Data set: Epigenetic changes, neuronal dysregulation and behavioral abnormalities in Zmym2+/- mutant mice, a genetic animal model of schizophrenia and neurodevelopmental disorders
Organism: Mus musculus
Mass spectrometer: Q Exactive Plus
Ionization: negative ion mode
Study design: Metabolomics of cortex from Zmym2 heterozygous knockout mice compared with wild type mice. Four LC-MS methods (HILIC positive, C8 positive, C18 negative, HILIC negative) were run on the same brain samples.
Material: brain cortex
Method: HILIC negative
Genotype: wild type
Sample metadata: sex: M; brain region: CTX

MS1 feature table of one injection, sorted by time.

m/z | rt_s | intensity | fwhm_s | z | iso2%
243.197 | 194 | 1.1e5 | 3 | - | -
285.072 | 195 | 2.5e5 | 5 | - | -
75.009 | 195 | 1.6e5 | 4 | - | -
194.049 | 195 | 1.2e5 | 3 | - | -
182.012 | 195 | 1.3e5 | 3 | - | -
76.970 | 195 | 1.0e6 | 8 | - | -
110.976 | 195 | 7.4e5 | 4 | - | -
292.892 | 195 | 3.1e5 | 9 | - | -
90.986 | 195 | 2.3e5 | 17 | - | -
196.029 | 195 | 1.6e5 | 3 | - | -
187.098 | 195 | 1.2e5 | 1 | - | -
182.029 | 195 | 1.2e5 | 2 | - | -
94.981 | 195 | 6.2e5 | 3 | - | -
146.966 | 196 | 6.3e5 | 4 | - | -
217.035 | 196 | 3.7e5 | 5 | - | -
239.040 | 196 | 1.7e5 | 6 | - | -
87.009 | 196 | 1.4e5 | 15 | - | -
213.186 | 196 | 1.3e5 | 5 | - | -
116.035 | 196 | 1.2e5 | 7 | - | -
97.988 | 196 | 1.1e6 | 2 | - | -
174.955 | 196 | 5.8e5 | 16 | - | -
236.106 | 196 | 5.6e5 | 4 | 1 | -
221.155 | 196 | 4.0e5 | 4 | - | -
224.166 | 196 | 1.5e5 | 4 | - | -
174.962 | 196 | 1.3e5 | 15 | - | -
200.990 | 197 | 3.7e5 | 16 | - | -
187.973 | 197 | 3.3e5 | 17 | - | -
136.937 | 197 | 1.6e5 | 9 | - | -
156.952 | 197 | 1.3e5 | 13 | - | -
94.981 | 197 | 6.7e5 | 5 | - | -
188.971 | 197 | 2.2e5 | 15 | - | -
297.244 | 197 | 4.1e5 | 5 | 1 | -
425.095 | 197 | 2.9e5 | 4 | 1 | -
285.047 | 198 | 3.7e5 | 18 | - | -
394.105 | 198 | 3.0e5 | 11 | - | -
199.171 | 198 | 5.9e5 | 4 | - | -
295.228 | 198 | 3.1e5 | 5 | 1 | -
427.323 | 198 | 2.3e5 | 4 | - | -
208.029 | 198 | 1.2e5 | 6 | - | -
182.014 | 198 | 1.2e5 | 5 | - | -
76.970 | 198 | 8.7e5 | 4 | - | -
169.963 | 198 | 1.8e5 | 17 | - | -
395.101 | 198 | 1.1e6 | 11 | 1 | -
97.988 | 198 | 9.7e5 | 2 | - | -
219.078 | 198 | 1.2e5 | 4 | - | -
213.150 | 198 | 1.1e5 | 5 | - | -
155.947 | 199 | 8.3e5 | 17 | - | -
156.944 | 199 | 5.6e5 | 16 | - | -
129.056 | 199 | 2.3e5 | 5 | - | -
233.924 | 199 | 1.7e5 | 7 | - | -
128.035 | 199 | 1.1e5 | 4 | - | -
173.958 | 199 | 9.1e5 | 16 | - | -
279.197 | 199 | 5.2e5 | 4 | 1 | -
174.059 | 199 | 1.3e5 | 23 | - | -
420.126 | 199 | 1.3e5 | 4 | - | -
75.009 | 199 | 1.3e5 | 1 | - | -
182.029 | 199 | 1.2e5 | 9 | - | -
130.051 | 200 | 7.8e5 | 3 | 1 | -
277.145 | 200 | 3.0e5 | 4 | 1 | -
271.228 | 200 | 1.9e5 | 5 | - | -
325.033 | 200 | 1.3e5 | 11 | - | -
73.030 | 200 | 2.7e5 | 3 | - | -
120.013 | 200 | 2.6e5 | 5 | - | -
129.019 | 200 | 1.6e5 | 7 | - | -
246.941 | 201 | 2.3e5 | 14 | - | -
128.035 | 201 | 1.1e5 | 2 | - | -
130.051 | 201 | 8.2e5 | 1 | - | -
170.044 | 201 | 1.8e5 | 6 | - | -
132.067 | 201 | 1.3e5 | 6 | - | -
105.019 | 201 | 1.1e5 | 9 | - | -
350.081 | 201 | 1.3e5 | 8 | - | -
561.126 | 202 | 1.4e5 | 5 | - | -
116.035 | 202 | 1.3e5 | 9 | - | -
161.082 | 202 | 2.4e5 | 5 | - | -
130.087 | 202 | 2.3e5 | 4 | - | -
97.988 | 202 | 9.1e5 | 2 | - | -
468.105 | 202 | 6.8e5 | 6 | - | -
94.981 | 202 | 5.5e5 | 1 | - | -
71.014 | 202 | 1.6e5 | 17 | - | -
330.070 | 202 | 6.2e5 | 7 | - | -
558.141 | 202 | 3.9e5 | 6 | - | -
270.065 | 202 | 1.5e5 | 5 | - | -
270.081 | 202 | 1.1e5 | 5 | - | -
139.019 | 203 | 1.7e5 | 4 | - | -
573.111 | 203 | 1.6e5 | 6 | 1 | -
638.256 | 203 | 1.3e5 | 6 | 1 | -
127.113 | 203 | 1.2e5 | 4 | - | -
535.154 | 203 | 9.9e5 | 5 | 1 | 5
73.030 | 203 | 2.9e5 | 3 | - | -
303.050 | 203 | 1.7e5 | 7 | - | -
159.078 | 203 | 2.1e5 | 6 | - | -
267.494 | 203 | 1.5e5 | 6 | - | -
183.005 | 203 | 1.3e5 | 3 | - | -
268.071 | 203 | 9.3e5 | 7 | - | -
266.651 | 203 | 2.7e5 | 6 | - | -
157.124 | 203 | 2.5e5 | 5 | - | -
180.034 | 203 | 1.8e5 | 5 | - | -
139.020 | 203 | 1.3e5 | 3 | - | -
128.035 | 204 | 1.4e5 | 6 | - | -
125.097 | 204 | 1.2e5 | 4 | - | -
95.997 | 204 | 3.9e5 | 3 | - | -
204.034 | 204 | 1.2e5 | 4 | - | -
122.976 | 204 | 2.8e5 | 10 | - | -
136.937 | 204 | 1.4e5 | 4 | - | -
349.077 | 204 | 8.3e5 | 9 | - | -
73.029 | 204 | 2.7e5 | 1 | - | -
172.008 | 204 | 1.3e5 | 5 | - | -
75.009 | 205 | 2.4e5 | 1 | - | -
171.103 | 205 | 1.9e5 | 10 | - | -
94.981 | 205 | 6.7e5 | 10 | - | -
188.987 | 205 | 2.6e5 | 4 | - | -
351.218 | 205 | 2.5e5 | 6 | - | -
233.118 | 205 | 2.4e5 | 4 | - | -
129.019 | 205 | 2.0e5 | 5 | - | -
99.008 | 205 | 1.2e5 | 2 | - | -
315.197 | 205 | 3.0e5 | 4 | 1 | -
333.208 | 205 | 3.0e5 | 4 | 1 | -
451.090 | 205 | 1.5e5 | 5 | - | -
85.030 | 205 | 1.3e5 | 4 | - | -
409.080 | 206 | 5.1e5 | 6 | 1 | -
335.080 | 206 | 2.1e5 | 4 | - | -
408.084 | 206 | 1.4e5 | 4 | - | -
130.087 | 206 | 2.7e5 | 4 | - | -
73.030 | 206 | 2.7e5 | 2 | - | -
142.999 | 206 | 1.2e5 | 9 | - | -
159.093 | 207 | 1.7e5 | 5 | - | -
131.071 | 207 | 5.7e5 | 2 | 1 | -
145.087 | 207 | 4.6e5 | 3 | 1 | -
116.051 | 207 | 3.3e5 | 4 | - | -
95.997 | 207 | 3.1e5 | 2 | - | -
103.004 | 207 | 9.6e5 | 2 | - | -
352.052 | 207 | 4.8e5 | 4 | - | -
407.282 | 207 | 2.1e5 | 25 | - | -
172.062 | 207 | 1.1e5 | 5 | - | -
289.056 | 207 | 3.6e5 | 4 | 1 | -
393.067 | 207 | 1.6e5 | 4 | - | -
115.040 | 207 | 1.5e5 | 9 | - | -
225.065 | 207 | 1.4e5 | 4 | - | -
143.108 | 207 | 1.1e5 | 6 | - | -
158.912 | 208 | 9.0e5 | 24 | - | -
73.030 | 208 | 2.6e5 | 7 | - | -
160.912 | 208 | 8.3e5 | 28 | - | -
117.056 | 208 | 4.4e5 | 2 | - | -
299.202 | 208 | 1.6e5 | 4 | - | -
239.040 | 208 | 1.2e5 | 6 | - | -
131.072 | 209 | 7.3e5 | 4 | - | -
213.016 | 209 | 2.7e5 | 4 | - | -
95.997 | 209 | 2.4e5 | 1 | - | -
259.955 | 209 | 6.1e5 | 9 | - | -
346.987 | 209 | 6.1e5 | 11 | 1 | -
369.229 | 209 | 1.4e5 | 7 | - | -
124.007 | 209 | 2.0e5 | 1 | - | -
157.087 | 210 | 1.1e5 | 9 | - | -
97.988 | 210 | 7.6e5 | 3 | - | -
130.087 | 211 | 2.2e5 | 5 | - | -
187.981 | 211 | 1.5e5 | 4 | - | -
85.027 | 211 | 2.9e5 | 4 | - | -
157.012 | 211 | 2.7e5 | 4 | - | -
113.022 | 211 | 2.5e5 | 5 | - | -
115.997 | 212 | 4.3e5 | 5 | - | -
228.997 | 212 | 2.2e5 | 4 | - | -
99.006 | 212 | 1.4e5 | 6 | - | -
124.992 | 212 | 7.0e5 | 1 | - | -
152.003 | 212 | 3.8e5 | 4 | - | -
79.957 | 212 | 2.6e5 | 1 | - | -
147.030 | 212 | 1.3e5 | 5 | - | -
76.970 | 212 | 6.3e5 | 3 | - | -
126.003 | 213 | 6.0e5 | 1 | - | -
245.067 | 213 | 1.4e5 | 6 | 1 | -
206.083 | 213 | 1.2e5 | 3 | - | -
250.001 | 213 | 1.2e5 | 3 | - | -
141.017 | 213 | 1.0e6 | 29 | 1 | -
232.925 | 213 | 1.0e6 | 23 | - | -
208.985 | 213 | 9.9e5 | 3 | 1 | 5
76.970 | 213 | 8.5e5 | 1 | - | -
217.003 | 213 | 6.8e5 | 44 | - | -
189.088 | 213 | 5.1e5 | 4 | 1 | -
115.077 | 213 | 3.7e5 | 5 | - | -
116.072 | 213 | 2.1e5 | 16 | - | -
234.922 | 213 | 1.2e5 | 5 | - | -
180.014 | 214 | 2.1e5 | 4 | - | -
171.078 | 214 | 1.5e5 | 4 | - | -
129.020 | 214 | 1.2e5 | 8 | - | -
190.055 | 214 | 5.9e5 | 4 | 1 | -
106.981 | 214 | 1.7e5 | 2 | - | -
99.009 | 214 | 1.6e5 | 3 | - | -
145.014 | 214 | 1.5e5 | 11 | - | -
136.937 | 214 | 1.4e5 | 6 | - | -
76.970 | 214 | 8.1e5 | 1 | - | -
126.012 | 214 | 2.2e5 | 2 | - | -
206.011 | 214 | 1.8e5 | 8 | - | -
169.963 | 214 | 1.5e5 | 2 | - | -
142.051 | 214 | 1.3e5 | 4 | - | -
148.044 | 214 | 1.2e5 | 4 | - | -
127.051 | 214 | 5.6e5 | 2 | - | -
182.046 | 214 | 1.7e5 | 4 | - | -
271.988 | 214 | 1.2e5 | 4 | - | -
97.988 | 215 | 6.7e5 | 4 | - | -
118.051 | 215 | 1.4e6 | 2 | - | -
599.321 | 215 | 9.0e5 | 4 | 1 | -
169.018 | 215 | 5.7e5 | 4 | - | -
74.025 | 215 | 4.1e5 | 2 | - | -
128.035 | 215 | 3.9e5 | 2 | - | -
174.017 | 215 | 1.9e5 | 4 | - | -
141.980 | 215 | 2.9e5 | 4 | - | -
158.082 | 215 | 1.4e5 | 5 | - | -
127.051 | 215 | 1.4e6 | 1 | - | -
94.981 | 215 | 1.2e6 | 3 | - | -
418.001 | 215 | 2.6e5 | 3 | - | -
95.997 | 215 | 2.5e5 | 6 | - | -
143.071 | 215 | 1.3e5 | 7 | - | -
597.306 | 215 | 1.2e5 | 4 | - | -
126.987 | 216 | 6.1e5 | 2 | - | -
375.951 | 216 | 2.7e5 | 4 | 1 | 14
133.014 | 216 | 2.7e5 | 4 | - | -
95.935 | 216 | 1.7e5 | 4 | - | -
221.031 | 216 | 1.3e5 | 3 | - | -
453.928 | 216 | 1.2e5 | 4 | - | -
96.976 | 216 | 1.1e5 | 7 | - | -
99.009 | 216 | 2.3e5 | 5 | - | -
149.028 | 216 | 1.7e5 | 3 | - | -
188.057 | 216 | 2.0e5 | 4 | - | -
126.056 | 216 | 1.5e5 | 8 | - | -
123.992 | 217 | 1.3e6 | 2 | 1 | 28
128.035 | 217 | 1.2e6 | 2 | - | -
94.981 | 217 | 1.2e6 | 3 | - | -
619.291 | 217 | 6.6e5 | 4 | 1 | 11
144.067 | 217 | 1.1e5 | 4 | - | -
255.135 | 217 | 2.6e5 | 4 | - | -
127.007 | 217 | 2.2e5 | 1 | - | -
253.050 | 217 | 1.2e5 | 3 | - | -
353.234 | 217 | 1.6e5 | 4 | - | -
126.996 | 217 | 1.5e5 | 4 | - | -
165.056 | 217 | 1.3e5 | 5 | - | -
163.061 | 217 | 1.2e5 | 5 | - | -
126.987 | 217 | 7.9e5 | 3 | - | -
398.161 | 217 | 2.9e5 | 5 | - | -
187.073 | 218 | 1.4e5 | 4 | - | -
97.988 | 218 | 5.3e5 | 9 | - | -
125.991 | 218 | 1.5e5 | 5 | - | -
147.990 | 218 | 1.3e5 | 3 | - | -
274.149 | 218 | 3.3e5 | 4 | - | -
571.290 | 218 | 2.5e5 | 4 | 1 | -
188.093 | 218 | 1.8e5 | 5 | - | -
106.981 | 218 | 1.3e6 | 3 | - | -
242.177 | 218 | 4.9e5 | 7 | 1 | -
228.052 | 219 | 6.0e5 | 5 | - | -
124.021 | 219 | 4.7e5 | 5 | - | -
119.054 | 219 | 2.0e5 | 5 | - | -
501.047 | 219 | 2.4e5 | 3 | - | -
749.085 | 219 | 2.4e5 | 4 | - | -
174.023 | 219 | 2.0e5 | 8 | - | -
176.039 | 219 | 2.0e5 | 6 | - | -
93.035 | 219 | 1.2e5 | 2 | - | -
374.037 | 220 | 4.2e5 | 3 | - | -
72.009 | 220 | 1.8e5 | 7 | - | -
626.064 | 220 | 1.1e5 | 3 | - | -
499.052 | 220 | 1.2e6 | 4 | 1 | -
81.953 | 220 | 1.1e6 | 5 | - | -
624.069 | 220 | 4.2e5 | 4 | - | -
133.051 | 220 | 4.0e5 | 4 | - | -
112.052 | 220 | 2.8e5 | 12 | - | -
521.034 | 220 | 1.9e5 | 5 | - | -
272.008 | 220 | 1.4e5 | 3 | - | -
251.018 | 220 | 5.5e5 | 4 | - | -
80.965 | 220 | 5.3e5 | 6 | - | -
97.041 | 220 | 3.4e5 | 2 | - | -
136.008 | 220 | 1.7e5 | 5 | - | -
103.040 | 221 | 7.1e5 | 10 | - | -
94.981 | 221 | 6.2e5 | 5 | - | -
123.672 | 221 | 2.2e5 | 6 | - | -
73.140 | 221 | 1.9e5 | 4 | - | -
80.957 | 221 | 1.9e5 | 3 | - | -
228.161 | 221 | 1.6e5 | 3 | - | -
128.008 | 221 | 1.6e5 | 3 | - | -
196.025 | 221 | 7.3e5 | 6 | - | -
73.030 | 221 | 3.8e5 | 11 | - | -
179.056 | 221 | 1.6e5 | 8 | - | -
106.981 | 222 | 1.3e6 | 3 | - | -
78.919 | 222 | 3.8e5 | 2 | - | -
137.025 | 222 | 3.0e5 | 4 | - | -
215.104 | 222 | 1.9e5 | 4 | - | -
86.025 | 222 | 5.0e5 | 4 | - | -
81.962 | 222 | 1.7e5 | 6 | - | -
131.083 | 222 | 8.6e5 | 4 | - | -
123.992 | 222 | 1.2e6 | 8 | - | -
107.025 | 222 | 4.2e5 | 5 | - | -
227.065 | 223 | 5.2e5 | 5 | - | -
72.993 | 223 | 2.6e5 | 4 | - | -
73.140 | 223 | 1.7e5 | 3 | - | -
281.249 | 223 | 1.4e5 | 4 | - | -
168.963 | 223 | 1.4e5 | 5 | - | -
123.057 | 223 | 1.3e5 | 3 | - | -
177.040 | 223 | 1.1e5 | 4 | - | -
146.059 | 223 | 1.4e6 | 6 | - | -
124.999 | 223 | 1.2e6 | 3 | - | -
99.056 | 223 | 6.4e5 | 5 | - | -
78.919 | 223 | 4.8e5 | 2 | - | -
190.036 | 223 | 2.6e5 | 3 | - | -
114.056 | 223 | 2.6e5 | 3 | - | -
396.128 | 223 | 1.9e5 | 3 | - | -
119.050 | 223 | 1.5e5 | 4 | - | -
313.113 | 223 | 1.4e6 | 4 | - | -
131.083 | 223 | 1.1e6 | 3 | - | -
181.070 | 223 | 1.0e6 | 4 | - | -
130.051 | 223 | 8.0e5 | 5 | - | -
98.025 | 223 | 7.5e5 | 5 | - | -
80.917 | 223 | 7.1e5 | 3 | - | -
418.001 | 223 | 4.0e5 | 3 | - | -
93.035 | 223 | 2.1e5 | 2 | - | -
407.282 | 223 | 1.7e5 | 4 | - | -
396.019 | 223 | 1.6e5 | 1 | - | -
292.059 | 223 | 1.2e6 | 5 | - | -
97.041 | 223 | 4.9e5 | 4 | - | -
564.999 | 223 | 1.6e5 | 2 | - | -
130.087 | 224 | 2.9e5 | 28 | - | -
142.039 | 224 | 2.7e5 | 6 | - | -
124.023 | 224 | 2.0e5 | 2 | - | -
115.040 | 224 | 1.2e5 | 2 | - | -
309.113 | 224 | 1.1e6 | 4 | 1 | -
110.044 | 224 | 3.7e5 | 6 | - | -
447.130 | 224 | 2.5e5 | 3 | - | -
314.117 | 224 | 2.2e5 | 4 | - | -
329.087 | 224 | 1.2e5 | 2 | - | -
181.029 | 224 | 8.0e5 | 4 | - | -
163.040 | 224 | 6.9e5 | 4 | - | -
199.038 | 224 | 3.8e5 | 4 | - | -
159.066 | 224 | 2.4e5 | 4 | - | -
173.046 | 224 | 1.9e5 | 5 | - | -
286.978 | 224 | 1.7e5 | 4 | - | -
72.046 | 224 | 1.5e5 | 4 | - | -
115.077 | 224 | 1.2e5 | 3 | - | -
543.016 | 224 | 1.1e5 | 2 | - | -
174.089 | 224 | 2.9e5 | 6 | - | -
433.297 | 224 | 1.5e5 | 7 | - | -
96.009 | 225 | 1.2e5 | 3 | - | -
145.073 | 225 | 1.3e5 | 3 | - | -
203.021 | 225 | 6.9e5 | 3 | 1 | 37
92.928 | 225 | 4.1e5 | 1 | - | -
257.076 | 225 | 3.0e5 | 2 | - | -
484.136 | 225 | 1.5e5 | 2 | - | -
485.132 | 226 | 2.9e5 | 5 | - | -
319.028 | 226 | 1.3e5 | 3 | - | -
182.997 | 226 | 1.2e5 | 3 | - | -
124.999 | 226 | 8.0e5 | 2 | - | -
208.985 | 226 | 4.7e5 | 3 | - | -
292.892 | 226 | 4.4e5 | 2 | - | -
252.066 | 226 | 4.4e5 | 3 | - | -
268.902 | 226 | 2.6e5 | 2 | - | -
246.941 | 226 | 2.3e5 | 2 | - | -
108.013 | 226 | 2.1e5 | 3 | - | -
230.040 | 226 | 1.6e5 | 2 | - | -
145.014 | 226 | 1.3e5 | 8 | - | -
74.025 | 226 | 9.2e5 | 2 | - | -
189.004 | 226 | 3.3e5 | 4 | - | -
288.909 | 226 | 2.5e5 | 2 | - | -
332.147 | 226 | 1.3e5 | 3 | - | -
181.966 | 227 | 9.4e5 | 4 | - | -
286.912 | 227 | 6.8e5 | 2 | - | -
233.924 | 227 | 5.6e5 | 2 | 1 | -
234.922 | 227 | 3.6e5 | 2 | - | -
183.963 | 227 | 3.3e5 | 4 | - | -
310.903 | 227 | 2.8e5 | 3 | - | -
171.028 | 227 | 2.3e5 | 7 | - | -
209.934 | 227 | 2.1e5 | 6 | - | -
389.168 | 227 | 1.7e5 | 5 | - | -
172.958 | 227 | 1.3e6 | 10 | - | -
210.932 | 227 | 8.7e5 | 6 | - | -
94.925 | 227 | 7.4e5 | 2 | - | -
135.032 | 227 | 2.3e5 | 2 | - | -
380.147 | 227 | 1.8e5 | 2 | - | -
119.947 | 227 | 1.6e5 | 4 | - | -
202.018 | 227 | 1.2e5 | 5 | - | -
217.120 | 227 | 2.7e5 | 3 | - | -
244.131 | 227 | 1.8e5 | 3 | - | -
255.822 | 227 | 1.5e5 | 2 | - | -
199.073 | 227 | 1.5e5 | 3 | - | -
247.014 | 227 | 1.3e5 | 6 | - | -
187.109 | 227 | 1.2e5 | 6 | - | -
257.820 | 227 | 1.2e5 | 2 | - | -
126.020 | 228 | 6.0e5 | 2 | - | -
145.051 | 228 | 2.4e5 | 4 | - | -
299.990 | 228 | 2.0e5 | 4 | - | -
300.987 | 228 | 1.8e5 | 4 | - | -
219.846 | 228 | 1.2e5 | 1 | - | -
106.981 | 228 | 6.6e5 | 4 | - | -
74.025 | 228 | 1.5e6 | 2 | - | -
201.038 | 228 | 6.4e5 | 4 | - | -
250.094 | 228 | 1.8e5 | 3 | - | -
92.928 | 228 | 1.4e6 | 3 | - | -
254.034 | 228 | 7.4e5 | 6 | - | -
164.039 | 228 | 4.6e5 | 6 | - | -
232.119 | 228 | 4.1e5 | 4 | - | -
148.991 | 228 | 2.7e5 | 5 | - | -
381.085 | 228 | 2.1e5 | 12 | - | -
88.821 | 228 | 1.6e5 | 5 | - | -
189.034 | 228 | 1.2e5 | 3 | - | -
197.808 | 229 | 1.3e6 | 6 | - | -
129.039 | 229 | 5.9e5 | 2 | - | -
165.838 | 229 | 1.9e5 | 5 | - | -
